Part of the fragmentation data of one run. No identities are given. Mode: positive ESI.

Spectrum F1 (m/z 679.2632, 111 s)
149.0556 5
153.1018 5
337.1056 88
338.1116 17
340.1479 10
365.1324 100
366.1395 32
367.1423 17
390.0766 6
501.1976 5

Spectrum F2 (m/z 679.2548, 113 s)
163.0128 4
284.1515 4
311.1086 4
337.1046 53
338.1070 17
341.1215 4
365.1364 100
366.1379 24
444.1843 5
514.5560 5

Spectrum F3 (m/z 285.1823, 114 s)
127.0754 10
177.1365 23
193.1355 17
196.1040 10
231.0701 10
234.0410 10
237.1507 10
267.1668 22
272.0488 10
285.1820 100

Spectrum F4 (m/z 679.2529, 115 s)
243.0288 6
317.0402 5
335.1566 6
337.1038 67
338.1131 32
339.1093 7
356.1234 7
365.0777 6
365.1339 100
366.1502 20

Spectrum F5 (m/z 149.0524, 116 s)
77.0361 12
95.0469 17
105.0351 100
105.0661 10
108.9824 12
122.0184 12

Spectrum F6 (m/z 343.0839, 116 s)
105.0326 28
125.0664 8
130.9379 9
137.0265 23
163.0755 100
164.0794 26
212.1089 9
283.0556 9
284.0606 14
323.1454 9

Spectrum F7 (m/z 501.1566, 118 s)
185.0694 10
216.8440 9
221.1201 9
249.0199 9
259.1119 9
289.1055 9
390.1009 9
432.1940 9
498.2235 10
501.1603 100

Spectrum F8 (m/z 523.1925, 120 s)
162.0783 6
209.0784 17
337.1027 100
338.1118 23
339.1181 9
340.1793 7
465.9997 6
507.4879 9
520.2986 7
521.2298 7

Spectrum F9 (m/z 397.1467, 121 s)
135.1191 13
167.0699 16
209.0756 16
228.0615 21
233.0272 12
251.0498 16
359.1670 11
365.1543 10
381.1715 14
397.1429 100

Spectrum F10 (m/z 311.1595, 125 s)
134.0963 4
193.0972 6
211.1080 7
252.1043 5
259.1398 6
277.1518 7
279.0774 4
293.1494 5
309.1366 6
311.1603 100

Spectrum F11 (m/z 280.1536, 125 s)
125.0607 22
180.1014 28
188.0649 11
223.2010 12
226.0937 12
259.0509 12
265.1492 12
268.0660 43
277.0733 16
280.1521 100

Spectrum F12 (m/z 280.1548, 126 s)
85.0336 12
143.0021 14
148.0760 26
163.0370 14
180.1007 27
188.0822 16
232.0590 11
243.1233 11
264.1612 16
280.1566 100

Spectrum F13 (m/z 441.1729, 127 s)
185.0414 6
215.0286 5
229.0765 5
295.0412 8
348.0806 7
362.1852 5
371.0862 5
387.1328 6
402.0755 6
441.1711 100

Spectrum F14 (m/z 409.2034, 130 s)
111.0603 13
202.1217 12
207.1195 11
243.1120 12
248.9258 11
293.8671 11
348.0911 13
391.1934 37
407.1818 17
409.1986 100

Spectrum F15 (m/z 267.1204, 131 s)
152.1064 10
202.0484 11
206.1257 10
211.0190 12
217.0687 11
222.1163 17
248.1556 10
250.1707 10
261.0645 10
267.1223 100

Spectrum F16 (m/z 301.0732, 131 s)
165.0941 9
173.0939 9
173.1421 12
219.1129 10
227.0643 11
254.1316 14
266.1500 13
281.1498 10
299.1412 20
301.0775 100

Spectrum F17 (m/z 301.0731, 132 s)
187.0316 6
226.0227 7
229.0243 7
230.1861 6
285.1883 6
299.0581 7
299.1124 10
299.1516 9
299.1965 7
301.0716 100

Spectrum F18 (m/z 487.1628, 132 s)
188.0924 3
209.0782 31
210.0817 7
226.0188 3
301.0740 100
302.0763 21
303.0743 7
392.3200 3
402.0882 3
485.2547 3

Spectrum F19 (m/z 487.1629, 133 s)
203.0640 4
209.0779 65
224.0927 5
233.0799 5
285.0766 6
301.0731 100
302.0730 20
331.1773 4
425.2031 4
471.2149 6

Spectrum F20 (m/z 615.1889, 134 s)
299.1329 4
301.0742 12
337.1025 100
338.1081 25
382.6502 4
388.6774 4
490.1288 3
497.2154 3
612.2183 4
613.1749 4

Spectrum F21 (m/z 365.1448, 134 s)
98.1009 72
146.8646 80
219.1490 63
239.0927 63
267.1202 63
277.1246 68
333.1409 77
334.1466 100
363.1588 68
363.1775 68

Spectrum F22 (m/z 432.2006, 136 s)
113.0590 8
151.0452 9
196.1096 9
232.0915 9
261.0791 8
272.1289 8
347.1731 9
430.1551 9
430.2393 12
432.1949 100

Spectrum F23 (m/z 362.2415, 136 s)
119.0524 12
123.0397 13
158.2031 14
163.0734 53
220.0397 15
283.1069 17
294.1505 11
351.0850 14
360.1787 14
362.2431 100

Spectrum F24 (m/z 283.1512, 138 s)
92.0506 2
195.0382 3
218.1349 3
237.1041 3
247.1285 3
249.1047 3
265.1418 10
268.0811 5
281.1382 5
283.1528 100

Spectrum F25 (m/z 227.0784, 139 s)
118.0468 5
130.9747 4
154.0680 9
160.0505 5
161.9746 8
181.0732 40
182.0782 16
199.0860 63
200.0892 14
227.0801 100

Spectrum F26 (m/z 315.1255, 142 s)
105.0328 11
149.0597 100
150.0614 10
313.1498 3

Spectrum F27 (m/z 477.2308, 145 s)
133.0496 19
149.0611 13
254.0830 12
265.1188 12
303.1302 10
335.1519 12
370.1620 12
474.1638 14
475.1869 17
477.2319 100

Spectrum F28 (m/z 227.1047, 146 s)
105.0323 11
137.0531 6
139.0518 9
161.0626 5
181.0430 6
183.0806 8
191.1070 13
193.0825 6
205.0958 12
227.1060 100

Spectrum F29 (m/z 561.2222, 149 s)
213.0443 14
231.0527 33
245.0840 4
249.0636 38
337.1012 13
387.1311 100
388.1365 16
389.1337 6
405.1387 4
559.2282 4

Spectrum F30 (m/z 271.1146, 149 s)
83.0431 12
94.0338 11
149.0610 12
156.0976 12
247.0284 19
249.0242 15
251.1730 11
265.0375 14
267.0382 17
271.1151 100

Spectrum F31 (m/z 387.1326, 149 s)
149.0920 9
200.2252 10
209.1190 11
213.0476 27
231.0520 68
249.0672 58
260.0844 9
346.8719 10
385.2178 23
387.1347 100

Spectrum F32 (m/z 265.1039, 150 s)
105.0321 12
120.0869 4
194.0807 4
195.0468 4
207.0987 21
208.1028 7
232.1189 4
244.0670 5
247.1309 5
265.1059 100

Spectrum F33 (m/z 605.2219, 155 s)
181.0497 12
267.1077 11
267.1576 13
289.1095 16
291.1212 16
331.0537 11
337.1013 14
365.1375 19
602.1771 14
605.2211 100

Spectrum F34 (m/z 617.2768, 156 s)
310.0954 11
337.1006 14
343.1047 13
459.6773 10
495.1815 14
571.2799 12
614.3511 14
615.2364 20
615.2974 12
617.2797 100

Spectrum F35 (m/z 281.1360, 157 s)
113.0615 4
139.0368 2
169.0722 2
192.0758 2
215.0100 3
221.1137 2
235.0501 2
235.0884 2
265.1349 2
281.1348 100

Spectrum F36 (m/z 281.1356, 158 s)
123.0439 12
163.1529 10
165.0621 12
197.0493 10
203.1140 10
216.1348 9
223.0916 11
225.1087 11
242.0641 14
281.1372 100

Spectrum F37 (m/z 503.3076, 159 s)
89.0601 37
133.0847 100
176.0680 8
177.1132 35
178.1153 8
247.0939 11
261.1163 9
305.1527 8
459.2751 10
503.3092 70

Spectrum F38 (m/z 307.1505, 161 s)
98.0632 10
98.9351 10
167.0643 23
177.0611 10
184.1037 11
267.1073 10
271.1415 12
305.1160 14
305.1800 18
307.1479 100

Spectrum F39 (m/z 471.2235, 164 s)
151.0363 4
157.1039 7
167.0776 4
250.1216 6
255.0995 22
297.1131 7
305.1787 4
469.2437 6
469.2727 4
471.2229 100

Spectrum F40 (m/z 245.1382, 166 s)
81.0697 12
86.0963 15
107.0869 9
125.0963 16
126.0994 12
187.0533 11
189.1156 12
211.1316 10
212.0580 9
245.1378 100

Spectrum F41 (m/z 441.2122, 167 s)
98.0617 6
225.0907 25
233.0774 7
255.0963 6
265.0857 5
267.0991 11
281.0880 5
285.1107 7
439.2072 9
441.2131 100

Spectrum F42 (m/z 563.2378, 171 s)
209.0457 13
227.0592 19
245.0690 45
263.0787 35
285.1277 13
301.0992 47
319.1066 100
320.1083 21
337.1040 25
563.2387 91

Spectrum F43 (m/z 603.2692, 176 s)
209.0479 4
227.0589 17
245.0695 38
246.0725 3
263.0802 45
264.0825 4
415.1644 100
416.1689 21
417.1673 3
433.1721 5

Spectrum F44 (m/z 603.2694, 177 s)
209.0475 4
227.0588 12
245.0697 30
246.0723 4
263.0802 37
264.0831 5
415.1645 100
416.1682 21
417.1683 3
433.1747 5

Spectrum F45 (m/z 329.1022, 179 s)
147.0444 46
223.0744 100
224.0819 20
237.0919 35
251.0706 81
252.0732 18
265.0877 29
283.0912 18
293.0828 30
311.0877 23

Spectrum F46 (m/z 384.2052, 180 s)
89.0611 6
133.0841 6
144.0766 5
177.1140 3
181.0579 2
215.0970 3
373.7080 3
381.6941 7
382.1837 3
384.2053 100

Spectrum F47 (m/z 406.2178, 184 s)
89.0621 5
133.0872 6
144.0778 10
183.0858 7
188.1026 7
210.1151 5
353.1906 5
403.7043 13
404.2052 7
406.2176 100

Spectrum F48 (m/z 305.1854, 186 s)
95.0856 8
120.0784 8
124.0730 11
138.0935 24
166.0846 25
167.0911 13
180.1013 100
181.1019 7
245.1660 18
305.1831 63

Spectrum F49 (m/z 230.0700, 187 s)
105.0334 61
106.0357 6
149.0592 18
150.0630 22
163.0250 7
179.0005 13
181.0376 8
197.0118 25
215.0220 39
230.0697 100

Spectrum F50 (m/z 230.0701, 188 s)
105.0334 59
106.0354 9
149.0588 25
150.0629 28
163.0244 8
179.0016 15
197.0091 19
212.0999 11
215.0217 39
230.0699 100

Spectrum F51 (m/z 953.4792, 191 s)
279.1398 9
297.1449 17
315.1549 7
361.2042 7
417.2299 8
459.2430 31
460.2455 6
477.2480 100
478.2513 24
479.2511 7

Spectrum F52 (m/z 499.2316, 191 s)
143.0031 5
151.0420 16
212.1095 6
233.0773 6
343.1610 4
364.1685 3
469.2723 4
496.2387 5
497.2342 8
499.2329 100

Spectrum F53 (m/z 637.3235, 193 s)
271.1432 5
285.1606 8
343.1651 40
344.1716 57
345.1753 14
469.2568 9
512.2383 8
633.8422 9
634.3399 6
637.3231 100

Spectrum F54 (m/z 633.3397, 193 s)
133.0860 12
271.1379 9
343.1633 55
344.1729 100
469.2551 14
622.3419 15
622.8502 12
630.3301 15
630.8454 12
633.3398 75

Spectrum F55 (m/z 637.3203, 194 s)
323.1430 9
337.1082 12
343.1659 30
344.1726 67
345.1771 14
469.2610 13
633.8419 35
634.3395 15
635.3230 8
637.3239 100

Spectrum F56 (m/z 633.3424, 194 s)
116.0693 8
133.0840 10
337.0992 19
343.1661 33
344.1748 59
622.3477 24
630.3269 26
630.8697 9
631.3594 10
633.3408 100

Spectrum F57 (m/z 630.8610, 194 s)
89.0593 44
177.1118 50
181.0459 37
320.1557 29
591.8148 31
619.8828 33
622.3489 100
622.8593 40
623.3454 38
628.3423 31

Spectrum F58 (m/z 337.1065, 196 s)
139.0076 1
183.0867 1
257.0959 1
257.1306 1
263.0674 1
274.1763 1
326.2947 1
327.1374 1
335.1853 18
337.1044 100

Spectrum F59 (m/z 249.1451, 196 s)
95.0863 8
140.0092 8
174.1391 8
194.9037 11
204.1711 11
205.0359 9
207.0961 17
215.0720 12
236.1038 12
249.1473 100

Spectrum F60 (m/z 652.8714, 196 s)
89.0607 5
133.0861 5
335.1769 4
336.1913 4
337.1038 100
338.1060 14
393.2093 4
644.3552 8
644.8676 6
652.8718 6

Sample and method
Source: Homo sapiens
MS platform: maXis
Preparation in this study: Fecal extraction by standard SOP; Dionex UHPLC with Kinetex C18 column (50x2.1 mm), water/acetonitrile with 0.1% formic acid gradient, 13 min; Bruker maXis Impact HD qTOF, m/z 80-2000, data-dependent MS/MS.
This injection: material: feces
Project: Danone fermentation study
Repository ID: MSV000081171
